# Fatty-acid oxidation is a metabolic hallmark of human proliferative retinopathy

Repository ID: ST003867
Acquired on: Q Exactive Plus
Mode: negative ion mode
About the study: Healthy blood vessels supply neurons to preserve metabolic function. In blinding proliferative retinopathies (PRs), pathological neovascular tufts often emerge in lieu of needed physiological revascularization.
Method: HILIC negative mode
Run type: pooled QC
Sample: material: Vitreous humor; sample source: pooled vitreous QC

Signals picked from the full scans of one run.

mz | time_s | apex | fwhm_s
186.039 | 232 | 4.8e6 | 5
141.012 | 232 | 2.5e6 | 3
185.043 | 233 | 6.3e6 | 10
141.012 | 234 | 2.1e6 | 4
89.024 | 235 | 1.1e8 | 2
78.919 | 235 | 2.0e6 | 4
171.028 | 236 | 4.5e7 | 8
103.040 | 236 | 8.8e6 | 2
116.973 | 236 | 3.4e6 | 1
157.012 | 236 | 4.1e6 | 5
89.024 | 236 | 2.3e8 | 2
335.034 | 237 | 3.3e6 | 6
253.031 | 237 | 3.3e6 | 6
172.031 | 237 | 2.7e6 | 7
215.054 | 238 | 5.5e6 | 6
541.339 | 238 | 5.1e6 | 4
315.112 | 238 | 3.4e6 | 3
118.970 | 238 | 2.7e6 | 2
555.356 | 238 | 2.0e6 | 5
89.024 | 238 | 3.2e8 | 1
94.925 | 238 | 2.8e6 | 1
201.038 | 238 | 1.1e8 | 3
313.052 | 238 | 2.2e6 | 2
142.020 | 239 | 7.3e6 | 2
301.096 | 239 | 6.7e6 | 2
103.040 | 239 | 7.0e6 | 1
262.990 | 239 | 2.5e6 | 1
116.973 | 239 | 1.2e7 | 7
248.973 | 239 | 8.2e6 | 34
119.035 | 239 | 3.9e6 | 1
91.029 | 239 | 3.2e6 | 3
78.919 | 240 | 3.0e6 | 3
160.062 | 240 | 3.5e6 | 2
90.028 | 240 | 1.8e7 | 4
134.895 | 240 | 3.7e6 | 2
151.007 | 240 | 3.5e6 | 2
144.030 | 240 | 3.4e6 | 1
126.020 | 240 | 3.3e6 | 1
146.983 | 240 | 1.8e7 | 5
218.104 | 240 | 1.4e7 | 2
80.917 | 240 | 4.0e6 | 3
197.808 | 240 | 2.3e6 | 2
205.018 | 240 | 2.1e6 | 3
89.024 | 241 | 5.1e8 | 3
90.028 | 241 | 1.5e7 | 2
128.035 | 241 | 2.9e7 | 4
187.042 | 241 | 1.1e7 | 2
268.801 | 241 | 3.9e6 | 6
178.051 | 241 | 3.5e6 | 3
186.046 | 241 | 2.8e6 | 2
270.798 | 241 | 2.5e6 | 5
266.804 | 241 | 2.4e6 | 6
210.843 | 241 | 2.1e6 | 14
92.928 | 242 | 6.8e7 | 3
94.925 | 242 | 3.8e7 | 3
144.030 | 242 | 5.0e6 | 4
293.034 | 242 | 3.9e7 | 2
222.012 | 242 | 4.0e6 | 3
221.012 | 243 | 1.2e8 | 3
152.884 | 243 | 5.3e6 | 14
144.030 | 243 | 4.8e6 | 2
313.006 | 243 | 2.9e6 | 3
298.990 | 243 | 3.9e7 | 3
126.020 | 243 | 6.1e6 | 4
150.887 | 243 | 4.8e6 | 14
226.969 | 243 | 7.1e6 | 4
263.023 | 243 | 3.7e6 | 2
304.946 | 244 | 6.4e6 | 3
148.991 | 244 | 5.6e6 | 3
94.925 | 244 | 5.0e7 | 2
364.913 | 244 | 2.9e6 | 4
92.928 | 244 | 7.5e7 | 2
118.970 | 244 | 2.1e6 | 3
94.925 | 245 | 5.3e7 | 3
96.922 | 245 | 9.6e6 | 3
92.928 | 246 | 7.7e7 | 3
96.922 | 247 | 9.0e6 | 7
94.925 | 247 | 5.2e7 | 6
92.928 | 247 | 7.5e7 | 3
154.948 | 248 | 2.8e6 | 6
146.046 | 249 | 4.2e6 | 7
172.958 | 249 | 9.0e6 | 9
232.925 | 249 | 5.4e6 | 8
286.912 | 249 | 3.8e6 | 10
89.024 | 250 | 3.2e7 | 1
487.284 | 250 | 2.4e6 | 16
92.928 | 251 | 5.4e7 | 1
146.046 | 251 | 2.8e6 | 4
118.970 | 251 | 2.4e6 | 5
89.024 | 252 | 3.6e7 | 1
208.935 | 252 | 3.1e7 | 12
209.934 | 252 | 3.0e6 | 12
142.020 | 252 | 3.2e6 | 2
89.024 | 253 | 3.9e7 | 4
215.033 | 253 | 2.6e6 | 8
247.041 | 253 | 4.3e7 | 7
261.057 | 253 | 6.1e6 | 8
119.035 | 253 | 2.6e6 | 7
94.925 | 253 | 2.5e7 | 2
118.970 | 253 | 3.4e6 | 3
